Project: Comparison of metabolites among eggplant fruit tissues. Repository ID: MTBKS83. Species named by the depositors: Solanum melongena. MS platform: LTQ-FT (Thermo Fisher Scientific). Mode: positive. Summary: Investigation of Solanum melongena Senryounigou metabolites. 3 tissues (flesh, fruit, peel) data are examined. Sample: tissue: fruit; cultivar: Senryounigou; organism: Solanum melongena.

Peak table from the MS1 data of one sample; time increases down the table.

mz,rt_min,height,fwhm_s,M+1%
1132.789,33.48,1.1e3,24,-
1139.564,33.48,9.4e2,24,57
811.374,33.52,1.2e3,241,-
378.016,33.57,2.2e3,18,-
647.307,33.57,1.5e3,29,-
1119.644,33.57,1.2e3,32,-
1102.642,33.57,1.1e3,21,-
266.232,33.61,2.7e3,13,-
377.041,33.61,2.2e3,70,-
376.032,33.61,1.9e3,565,-
357.272,33.61,1.7e3,85,-
1119.555,33.61,1.2e3,19,-
714.469,33.61,1.1e3,65,-
743.508,33.61,8.5e2,24,-
610.247,33.61,7.3e2,50,-
1141.623,33.61,6.0e2,21,-
1124.710,33.66,2.2e3,113,-
607.265,33.66,1.0e3,82,-
716.508,33.66,9.4e2,40,-
659.334,33.70,2.2e3,11,-
609.229,33.70,1.4e3,323,-
249.202,33.70,1.1e3,16,-
540.592,33.70,7.2e2,78,-
1124.550,33.70,6.4e2,26,-
811.330,33.70,6.4e2,26,-
235.170,33.70,6.2e2,48,-
695.389,33.70,6.0e2,16,-
762.212,33.74,3.1e3,18,75
387.180,33.74,2.1e3,13,-
378.007,33.74,6.3e2,11,-
267.236,33.79,3.4e3,13,-
280.248,33.79,1.7e3,26,-
266.223,33.79,1.4e3,26,-
779.541,33.79,1.2e3,53,-
812.417,33.79,1.1e3,32,-
1124.736,33.79,1.1e3,59,-
266.225,33.79,1.0e3,37,-
266.237,33.79,9.5e2,16,-
609.345,33.79,8.1e2,21,-
714.422,33.79,5.2e2,18,-
376.019,33.83,1.9e3,18,-
117.589,33.83,7.5e2,24,-
810.484,33.83,7.1e2,32,-
715.473,33.87,9.2e2,34,-
1140.703,33.87,8.8e2,18,-
665.287,33.92,2.0e3,29,-
811.355,33.92,8.4e2,21,-
1133.704,33.92,7.9e2,27,-
540.626,33.92,6.7e2,29,-
378.016,33.96,2.4e3,45,-
609.242,33.96,1.3e3,80,-
711.496,33.96,1.2e3,19,-
715.486,34.01,2.2e3,242,-
665.335,34.01,1.8e3,24,-
665.300,34.01,1.3e3,40,-
810.895,34.01,1.3e3,26,-
610.233,34.01,7.4e2,62,-
778.538,34.05,2.6e3,92,-
611.287,34.05,1.4e3,69,-
1104.700,34.05,1.3e3,21,-
377.033,34.05,8.0e2,32,-
382.030,34.09,1.0e3,34,-
610.211,34.09,9.8e2,29,-
405.448,34.09,7.5e2,54,-
551.330,34.09,6.4e2,24,-
1102.789,34.14,1.8e3,32,-
609.266,34.14,1.7e3,98,-
714.605,34.14,1.5e3,92,-
470.358,34.14,1.5e3,192,-
810.896,34.14,1.3e3,139,-
1102.830,34.14,7.7e2,35,-
236.185,34.18,2.2e3,21,-
778.499,34.18,6.4e2,40,-
1120.755,34.23,1.6e3,48,-
378.006,34.23,6.8e2,27,-
1119.855,34.27,1.3e3,29,-
1119.554,34.27,9.7e2,43,-
850.545,34.32,1.1e3,66,-
744.476,34.32,6.7e2,21,-
236.184,34.36,2.2e3,67,-
716.578,34.36,1.1e3,40,-
715.609,34.36,9.0e2,94,-
469.340,34.36,7.2e2,43,-
810.484,34.36,6.9e2,19,-
515.322,34.41,2.9e3,11,-
376.019,34.41,2.0e3,27,-
1146.755,34.41,2.0e3,51,-
686.484,34.41,1.4e3,45,-
696.542,34.41,1.2e3,67,-
716.593,34.41,1.0e3,19,-
714.442,34.41,8.3e2,46,-
810.805,34.41,8.3e2,27,-
1103.755,34.41,7.4e2,24,-
1119.905,34.41,6.5e2,19,-
1119.780,34.45,2.1e3,123,-
377.041,34.45,1.7e3,40,-
859.534,34.45,9.9e2,27,-
117.589,34.45,8.2e2,43,-
357.251,34.45,8.0e2,22,-
540.612,34.50,3.5e3,75,-
551.351,34.50,2.7e3,30,-
198.185,34.50,8.8e2,38,-
609.340,34.50,8.3e2,16,-
357.260,34.50,7.0e2,43,-
810.393,34.54,1.4e3,43,61
540.593,34.54,7.1e2,40,-
379.038,34.59,3.4e3,183,-
1124.596,34.59,9.8e2,51,-
609.320,34.59,8.3e2,16,-
625.249,34.59,8.0e2,47,-
380.022,34.63,1.3e3,116,-
571.472,34.63,9.9e2,48,-
1101.827,34.68,1.2e3,190,-
357.277,34.68,8.9e2,73,-
357.284,34.68,6.7e2,16,-
743.446,34.72,1.2e3,24,-
694.344,34.72,1.1e3,24,-
1428.095,34.72,1.1e3,27,-
189.015,34.72,8.5e2,24,-
716.491,34.72,5.9e2,32,-
1123.760,34.72,5.4e2,19,-
760.512,34.77,1.3e3,56,-
608.274,34.77,1.0e3,51,-
357.774,34.77,8.3e2,62,-
188.018,34.77,6.7e2,25,-
609.307,34.81,2.6e3,344,-
1101.577,34.81,1.4e3,125,89
714.453,34.81,1.2e3,172,-
761.514,34.81,1.1e3,19,-
743.509,34.81,1.1e3,21,-
236.180,34.81,7.5e2,48,-
266.234,34.85,1.5e3,22,-
357.769,34.85,1.3e3,72,-
714.469,34.85,1.2e3,24,-
1133.710,34.85,1.0e3,21,-
1123.555,34.85,9.6e2,67,-
716.595,34.85,5.6e2,16,-
710.483,34.90,1.6e3,22,-
1118.855,34.90,1.2e3,32,-
357.255,34.90,8.9e2,127,-
377.032,34.90,5.9e2,23,-
677.317,34.94,1.7e3,64,-
1119.637,34.94,1.7e3,119,-
1132.831,34.94,8.4e2,75,-
357.284,34.94,7.8e2,24,-
1118.773,34.98,2.8e3,22,-
238.141,34.98,1.4e3,12,-
1140.615,34.98,1.3e3,24,-
550.831,34.98,1.1e3,30,-
1140.747,34.98,1.0e3,93,-
1120.781,34.98,8.5e2,30,-
559.856,34.98,7.9e2,51,-
376.019,35.01,2.0e3,43,-
238.130,35.01,1.7e3,11,-
1142.661,35.01,1.4e3,28,-
559.342,35.01,1.2e3,131,-
378.050,35.01,1.2e3,19,-
357.252,35.01,7.5e2,23,-
626.278,35.05,1.6e3,71,-
1121.732,35.05,1.5e3,109,-
714.440,35.05,9.9e2,60,-
540.928,35.05,6.0e2,54,-
1139.564,35.09,1.2e3,27,-
520.248,35.09,1.2e3,11,-
715.627,35.09,6.8e2,27,-
714.606,35.17,1.7e3,153,-
595.263,35.17,1.4e3,10,-
743.452,35.17,7.1e2,12,-
380.014,35.17,6.7e2,43,-
610.246,35.17,5.3e2,23,-
304.641,35.21,1.5e3,131,-
1119.872,35.21,5.9e2,21,-
357.260,35.21,5.4e2,29,-
714.529,35.30,3.4e3,243,-
1120.694,35.30,1.2e3,11,-
687.497,35.30,8.8e2,23,-
625.247,35.30,7.6e2,13,-
405.203,35.30,7.4e2,44,-
378.016,35.35,2.3e3,72,-
1103.621,35.35,1.2e3,38,-
1123.765,35.35,1.1e3,63,-
485.277,35.35,8.7e2,21,-
376.010,35.35,7.1e2,24,-
502.314,35.39,3.0e3,31,-
485.272,35.39,1.8e3,34,-
485.296,35.39,1.7e3,24,-
1102.536,35.39,1.2e3,24,-
1119.601,35.39,1.2e3,135,-
1132.789,35.39,9.7e2,16,-
714.640,35.39,9.1e2,71,-
610.310,35.39,7.2e2,49,-
467.277,35.44,2.8e3,24,-
834.522,35.44,2.1e3,72,-
1118.868,35.44,1.1e3,24,-
551.330,35.44,9.8e2,21,-
485.305,35.44,9.3e2,29,-
1141.623,35.44,6.3e2,18,-
236.178,35.44,6.2e2,20,-
715.575,35.48,3.2e3,217,-
715.591,35.48,2.3e3,198,-
